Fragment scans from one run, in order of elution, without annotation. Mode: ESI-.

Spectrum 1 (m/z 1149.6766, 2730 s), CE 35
strong (>30%): 823.490 1107.685 1132.658
medium (5-30%): 439.339 579.430 683.518 691.420 709.508 740.555 781.507 805.501 806.456 896.657 1032.574 1131.836
weak (<5%): 766.619 995.732 1092.735

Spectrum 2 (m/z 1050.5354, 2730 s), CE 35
strong (>30%): 918.540 919.542 1033.554 1034.534
medium (5-30%): 693.539 694.539 773.540 774.508 790.433 791.637 936.570 937.518 1008.697 1009.654 1015.544 1016.548 1017.665 1032.530

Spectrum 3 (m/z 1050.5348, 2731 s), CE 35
strong (>30%): 918.536 1032.575 1033.584
medium (5-30%): 693.554 773.471 790.586 807.667 936.533 1008.618 1015.600
weak (<5%): 804.607 876.527 900.849 901.600 919.478 998.524 1014.611 1016.621

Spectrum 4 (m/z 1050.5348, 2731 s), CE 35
strong (>30%): 918.542 919.571 1033.583 1034.640
medium (5-30%): 693.460 694.470 773.479 774.488 790.438 791.498 808.539 877.324 937.591 1008.571 1009.631 1015.819 1016.588 1032.634

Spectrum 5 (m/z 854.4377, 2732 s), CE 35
strong (>30%): 739.478
medium (5-30%): 341.403 415.279
weak (<5%): 299.207 300.197 323.400 396.274 397.294 438.334 468.267 512.301 720.466 721.462 738.339 810.636 836.557 837.486

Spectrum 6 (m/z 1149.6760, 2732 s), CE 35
strong (>30%): 823.544 1107.699 1132.667
medium (5-30%): 439.380 579.487 669.447 683.630 691.510 709.528 740.558 781.590 805.511 806.560 896.624 1032.578 1092.636 1131.836
weak (<5%): 995.816

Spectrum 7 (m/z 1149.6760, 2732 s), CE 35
strong (>30%): 740.505 823.517 1107.670 1132.658 1133.644
medium (5-30%): 439.374 579.402 683.485 709.548 741.441 805.511 806.490 824.599 896.596 1032.657 1033.657 1108.760 1131.735

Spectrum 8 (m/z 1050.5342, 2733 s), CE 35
strong (>30%): 918.544 1032.510 1033.553
medium (5-30%): 693.483 773.455 790.548 807.634 936.525 1008.567 1014.605 1015.559
weak (<5%): 843.570 876.577 900.449 901.650 990.631 998.499 1016.478

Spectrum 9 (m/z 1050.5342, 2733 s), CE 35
strong (>30%): 918.535 919.526 1032.549 1033.531
medium (5-30%): 693.473 694.586 773.370 774.505 790.479 791.562 807.471 936.616 937.621 1008.521 1009.574 1015.643 1016.550 1034.566

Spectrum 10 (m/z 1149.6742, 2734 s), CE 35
strong (>30%): 740.522 823.498 824.565 1107.690 1108.692 1132.688 1133.683
medium (5-30%): 439.332 579.426 683.530 709.399 741.620 805.469 806.513 896.545 1032.623 1033.602 1131.886

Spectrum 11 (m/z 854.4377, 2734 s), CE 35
strong (>30%): 739.446 740.547
medium (5-30%): 341.314 415.216 438.378 721.549
weak (<5%): 299.215 300.201 323.282 342.343 396.258 397.231 416.274 720.486 722.462 810.423 811.527 837.349

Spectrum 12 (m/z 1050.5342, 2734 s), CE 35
strong (>30%): 919.527 920.572 1033.515 1034.497
medium (5-30%): 694.568 774.516 790.689 791.564 792.581 808.593 918.498 937.552 938.660 1009.531 1010.559 1016.549 1017.484 1035.560

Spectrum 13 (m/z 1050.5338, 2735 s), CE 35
strong (>30%): 919.552 920.544 1033.592 1034.607
medium (5-30%): 694.526 790.667 791.580 792.578 808.670 918.568 1009.682 1010.630 1015.779 1016.610 1017.578 1035.606
weak (<5%): 774.493 938.647

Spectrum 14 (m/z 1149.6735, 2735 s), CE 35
strong (>30%): 740.508 823.500 1107.722 1108.754 1132.719 1133.788
medium (5-30%): 439.416 579.447 683.535 709.475 741.537 781.399 805.589 806.519 824.549 896.537 1032.578 1132.021

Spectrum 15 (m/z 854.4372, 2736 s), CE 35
strong (>30%): 739.421 740.541
medium (5-30%): 341.319 415.273 438.326
weak (<5%): 299.166 300.200 342.376 371.267 396.218 397.293 416.354 439.332 512.321 720.517 721.602 810.553 837.473

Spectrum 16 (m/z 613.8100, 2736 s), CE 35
strong (>30%): 553.221 571.504 596.230 597.256
medium (5-30%): 274.316 300.352 454.422 516.585 553.866 570.073 583.360 592.154 595.460
weak (<5%): 407.411 481.334 578.375

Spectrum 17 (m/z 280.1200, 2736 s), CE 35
strong (>30%): 218.091 236.111
medium (5-30%): 116.023 119.068 128.027 162.992 174.049 262.114
weak (<5%): 99.978 106.936 144.021 153.999 156.013 180.147

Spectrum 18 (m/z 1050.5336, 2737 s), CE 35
strong (>30%): 919.533 920.554 1033.557 1034.547 1035.643
medium (5-30%): 694.549 695.440 774.438 790.592 791.545 792.537 808.555 918.658 937.359 1009.549 1010.679 1016.554 1017.606

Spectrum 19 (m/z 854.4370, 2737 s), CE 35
strong (>30%): 739.468 740.565
medium (5-30%): 341.300 415.238 438.236
weak (<5%): 299.200 300.230 323.252 342.343 396.372 416.224 512.207 720.574 721.624 738.432 810.406 836.489 837.462

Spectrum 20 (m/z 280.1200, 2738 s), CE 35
strong (>30%): 218.101 236.168
medium (5-30%): 115.964 128.051 163.047 174.007 179.981 262.143
weak (<5%): 100.068 106.932 118.999 135.051 141.945 144.098 153.929 156.181

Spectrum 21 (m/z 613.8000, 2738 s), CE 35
strong (>30%): 553.555 597.493
medium (5-30%): 281.277 297.052 410.428 450.468 453.243 458.307 478.919 484.373 508.204 554.574 571.407 583.200 595.352 596.453
weak (<5%): 432.049 569.506

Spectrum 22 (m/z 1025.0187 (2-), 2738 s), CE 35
strong (>30%): 878.687 895.811 1006.745
medium (5-30%): 482.365 838.493 894.287 896.794 930.597 950.230 992.560 993.573 1000.744 1001.638 1009.630 1376.976 1548.748 1758.055 1999.265

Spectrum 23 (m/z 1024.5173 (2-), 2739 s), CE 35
strong (>30%): 878.454 887.499 895.810 1000.702 1006.674 1009.507 1903.684
medium (5-30%): 688.291 863.598 879.107 886.884 930.619 951.618 994.699 997.868 1003.673 1376.757 1757.855

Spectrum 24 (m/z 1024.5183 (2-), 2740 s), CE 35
strong (>30%): 878.822 887.614 894.645 896.033 991.814 1001.140 1007.209 1376.797 1974.587
medium (5-30%): 482.412 863.592 872.067 930.672 951.774 1005.455 1006.511 1394.984 1922.920

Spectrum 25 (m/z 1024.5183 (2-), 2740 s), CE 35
strong (>30%): 878.890 887.824 1001.027 1003.966 1007.198 1010.037
medium (5-30%): 482.284 863.885 872.767 879.641 896.592 992.167 994.930 998.152 1001.633 1006.574 1377.629 1549.825

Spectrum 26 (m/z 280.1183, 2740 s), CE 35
strong (>30%): 218.105
medium (5-30%): 116.027 128.058 162.980 236.125 262.221
weak (<5%): 99.991 119.008 135.042 142.024 144.076 154.116 156.126 174.064 180.064

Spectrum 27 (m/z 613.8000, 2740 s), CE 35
strong (>30%): 553.291 571.469 597.391
medium (5-30%): 311.741 370.447 410.185 458.497 477.023 496.677 570.410
weak (<5%): 395.307 412.373 498.209 540.287 553.897

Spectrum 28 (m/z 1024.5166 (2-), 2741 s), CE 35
strong (>30%): 878.494 1000.768 1006.889 1009.860
medium (5-30%): 482.407 854.649 863.683 869.703 879.182 887.523 888.148 896.266 992.269 998.020 1003.838 1376.742 1377.782 1446.777

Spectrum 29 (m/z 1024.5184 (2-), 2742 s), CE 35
strong (>30%): 878.584 887.481 1000.717 1006.685 1009.621
medium (5-30%): 482.305 863.419 869.779 894.635 896.073 991.557 994.662 997.763 1003.597 1376.811 1446.670 1530.658 1548.725

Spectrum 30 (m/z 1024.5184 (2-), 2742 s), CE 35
strong (>30%): 878.605 879.217 887.741 1000.603 1001.255 1006.897 1009.915
medium (5-30%): 482.329 863.827 869.807 895.853 896.657 991.865 994.819 1003.852 1007.715 1376.683 1377.687

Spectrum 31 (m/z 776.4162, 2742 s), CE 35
strong (>30%): 482.356 758.494
medium (5-30%): 421.346
weak (<5%): 223.073 238.215 241.011 275.271 354.371 369.312 371.390 403.369 534.460 601.488 645.411 714.524 740.563

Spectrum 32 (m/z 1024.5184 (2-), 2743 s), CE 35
strong (>30%): 878.951 879.681 887.939 896.666 1001.057 1001.725 1006.951 1007.720 1010.341
medium (5-30%): 482.367 864.182 870.130 888.654 952.273 992.320 1004.275 1377.703 1447.702

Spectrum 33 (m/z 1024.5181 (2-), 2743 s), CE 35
strong (>30%): 878.526 887.413 1000.539 1006.736 1009.547
medium (5-30%): 482.297 838.318 863.399 879.191 896.034 991.491 997.750 1001.159 1003.489 1010.176 1376.702 1446.651 1548.766

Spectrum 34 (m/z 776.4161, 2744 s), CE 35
strong (>30%): 482.375 758.422
medium (5-30%): 354.325 421.312 645.439
weak (<5%): 223.163 255.201 275.199 307.189 369.355 403.312 465.316 500.286 519.497 549.394 601.366 714.536

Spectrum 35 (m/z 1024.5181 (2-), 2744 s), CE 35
strong (>30%): 878.841 887.723 1000.897 1003.848 1006.861 1007.610 1009.918
medium (5-30%): 482.365 863.958 869.801 879.690 896.657 992.562 995.229 1001.654 1010.716 1377.687 1549.707

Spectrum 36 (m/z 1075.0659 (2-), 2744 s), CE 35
strong (>30%): 1053.136
weak (<5%): 1054.230

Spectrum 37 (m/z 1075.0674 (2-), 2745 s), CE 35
strong (>30%): 1053.082

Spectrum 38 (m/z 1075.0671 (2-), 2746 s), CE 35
strong (>30%): 1053.252
weak (<5%): 1044.224

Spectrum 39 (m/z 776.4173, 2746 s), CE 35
strong (>30%): 482.343 758.421
medium (5-30%): 354.258 421.388
weak (<5%): 223.097 275.103 351.232 369.202 403.315 420.518 534.431 601.451 645.448 714.547

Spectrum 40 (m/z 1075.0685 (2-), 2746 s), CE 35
strong (>30%): 1973.153
medium (5-30%): 1052.967
weak (<5%): 567.960 716.056 998.380 1868.952 1968.222 1968.936

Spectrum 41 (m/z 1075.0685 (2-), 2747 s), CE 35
strong (>30%): 1053.426

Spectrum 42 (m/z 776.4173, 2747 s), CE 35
strong (>30%): 482.352 483.465 758.430
medium (5-30%): 421.249 759.464
weak (<5%): 223.229 275.250 354.266 369.232 403.281 422.302 500.401 601.497 602.417 645.361 646.420 714.525 715.583

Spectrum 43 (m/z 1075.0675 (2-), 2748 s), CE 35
strong (>30%): 1053.182
weak (<5%): 1044.153

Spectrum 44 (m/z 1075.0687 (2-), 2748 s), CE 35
strong (>30%): 1053.060
medium (5-30%): 861.359 921.690 928.563 1870.709 1883.888 1956.031
weak (<5%): 620.499 884.370 1794.971 1945.849 1961.535 1970.217 1971.242

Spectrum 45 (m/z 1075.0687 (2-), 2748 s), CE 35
strong (>30%): 1053.535

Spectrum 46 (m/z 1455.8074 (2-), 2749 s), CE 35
strong (>30%): 1411.785 1433.724
weak (<5%): 1424.847

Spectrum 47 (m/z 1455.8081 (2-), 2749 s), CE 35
strong (>30%): 1434.215
medium (5-30%): 1412.246
weak (<5%): 1434.950 1998.193

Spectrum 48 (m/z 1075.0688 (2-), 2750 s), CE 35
strong (>30%): 1053.480

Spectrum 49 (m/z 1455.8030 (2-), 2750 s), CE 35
strong (>30%): 1411.797 1433.738

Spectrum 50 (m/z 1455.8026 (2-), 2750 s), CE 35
strong (>30%): 1412.236 1434.140

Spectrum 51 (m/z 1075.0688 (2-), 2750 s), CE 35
strong (>30%): 1054.023
medium (5-30%): 1054.712

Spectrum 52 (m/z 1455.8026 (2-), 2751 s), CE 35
strong (>30%): 1412.423 1434.381
weak (<5%): 1425.415

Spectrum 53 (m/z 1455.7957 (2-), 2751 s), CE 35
strong (>30%): 1411.775 1433.701
weak (<5%): 1424.756

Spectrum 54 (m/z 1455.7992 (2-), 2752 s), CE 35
strong (>30%): 1412.177 1434.109
weak (<5%): 1425.315 1434.825

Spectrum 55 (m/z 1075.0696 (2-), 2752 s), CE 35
strong (>30%): 1053.956
weak (<5%): 1054.624

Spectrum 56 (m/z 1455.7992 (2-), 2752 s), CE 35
strong (>30%): 1412.482 1434.392
weak (<5%): 1425.278 1425.947

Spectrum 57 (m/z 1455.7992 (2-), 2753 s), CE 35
strong (>30%): 1410.907 1433.973 1996.236
medium (5-30%): 1022.866 1067.601 1236.692 1315.834 1413.367 1735.653 1842.752 1879.114 1905.719 1960.611 1964.003 1988.308

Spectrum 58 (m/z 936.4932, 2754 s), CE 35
strong (>30%): 918.507
medium (5-30%): 693.516 773.599 790.538 807.590 894.655 901.537 919.539
weak (<5%): 729.488 771.520 772.963 876.451 900.450

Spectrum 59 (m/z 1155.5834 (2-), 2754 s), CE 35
strong (>30%): 722.382 1270.565 1570.702
medium (5-30%): 607.404 625.619 704.397 723.404 1022.506 1040.553 1134.677 1137.662 1173.628 1271.472 1552.707 1553.562 1571.824 1667.647
weak (<5%): 1119.330

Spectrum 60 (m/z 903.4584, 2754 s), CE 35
strong (>30%): 774.445
medium (5-30%): 487.307 641.504 659.502 841.406 859.615 885.414
weak (<5%): 300.350 344.175 413.198 415.370 433.422 443.247 558.420 756.521

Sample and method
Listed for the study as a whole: food metagenome, blank sample
Instrument: LTQ-FT (Thermo Fisher Scientific)
This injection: food: Cheese (Parmesan); organism: food metagenome
Study: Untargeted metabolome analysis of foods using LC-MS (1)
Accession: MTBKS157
